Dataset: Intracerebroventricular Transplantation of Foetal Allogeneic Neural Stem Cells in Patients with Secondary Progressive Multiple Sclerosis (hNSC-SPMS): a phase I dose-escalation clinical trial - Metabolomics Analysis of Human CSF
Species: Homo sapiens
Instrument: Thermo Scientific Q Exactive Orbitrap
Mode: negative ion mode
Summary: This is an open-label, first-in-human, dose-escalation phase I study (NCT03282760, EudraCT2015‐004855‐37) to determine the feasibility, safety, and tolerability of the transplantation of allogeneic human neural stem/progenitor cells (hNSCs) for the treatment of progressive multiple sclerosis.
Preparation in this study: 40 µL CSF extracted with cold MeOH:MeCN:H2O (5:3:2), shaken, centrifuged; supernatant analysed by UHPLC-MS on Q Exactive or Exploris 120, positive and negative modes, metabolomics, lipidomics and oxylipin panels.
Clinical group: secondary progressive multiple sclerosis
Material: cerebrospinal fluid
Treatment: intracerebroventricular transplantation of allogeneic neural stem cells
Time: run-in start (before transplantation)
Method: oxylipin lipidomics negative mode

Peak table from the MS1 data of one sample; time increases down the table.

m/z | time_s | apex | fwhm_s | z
181.0613 | 98 | 2.5e4 | 19 | -
149.0711 | 98 | 1.5e5 | 70 | -
169.0975 | 98 | 7.5e4 | 72 | -
191.0568 | 98 | 3.1e4 | 21 | -
187.0065 | 99 | 1.6e5 | 13 | -
146.9224 | 99 | 7.2e4 | 6 | -
172.0973 | 99 | 3.0e4 | 23 | -
237.0993 | 99 | 2.6e4 | 23 | -
163.9406 | 99 | 2.6e4 | 29 | -
134.9869 | 99 | 2.1e4 | 8 | -
209.1042 | 99 | 3.3e4 | 62 | -
256.1305 | 99 | 2.3e4 | 21 | -
227.9125 | 100 | 2.3e4 | 4 | -
196.0724 | 100 | 2.2e4 | 13 | -
217.9517 | 100 | 2.2e4 | 6 | -
147.0555 | 100 | 7.0e4 | 67 | -
224.0315 | 100 | 4.6e4 | 7 | -
259.9467 | 100 | 2.3e4 | 4 | -
132.0445 | 100 | 2.1e4 | 4 | -
123.9454 | 101 | 3.7e4 | 59 | -
138.0299 | 101 | 3.2e4 | 26 | -
104.0422 | 101 | 2.7e4 | 25 | -
239.9031 | 102 | 9.0e4 | 60 | -
165.0662 | 102 | 9.9e4 | 67 | -
171.0769 | 102 | 4.1e4 | 63 | -
177.1027 | 102 | 2.2e4 | 18 | -
208.0725 | 102 | 2.2e4 | 9 | -
181.0723 | 102 | 2.1e4 | 4 | -
150.0664 | 102 | 3.1e5 | 69 | -
257.9138 | 102 | 4.0e4 | 55 | -
278.8536 | 102 | 3.5e4 | 38 | -
209.0929 | 102 | 2.9e4 | 63 | -
117.0447 | 102 | 2.6e4 | 25 | -
250.1200 | 102 | 2.4e4 | 2 | -
194.0931 | 103 | 1.2e5 | 64 | -
153.0661 | 103 | 9.6e4 | 68 | -
206.0932 | 103 | 9.0e4 | 65 | -
240.0642 | 103 | 5.1e4 | 73 | -
210.0882 | 103 | 3.8e4 | 62 | -
232.9978 | 103 | 5.2e4 | 132 | -
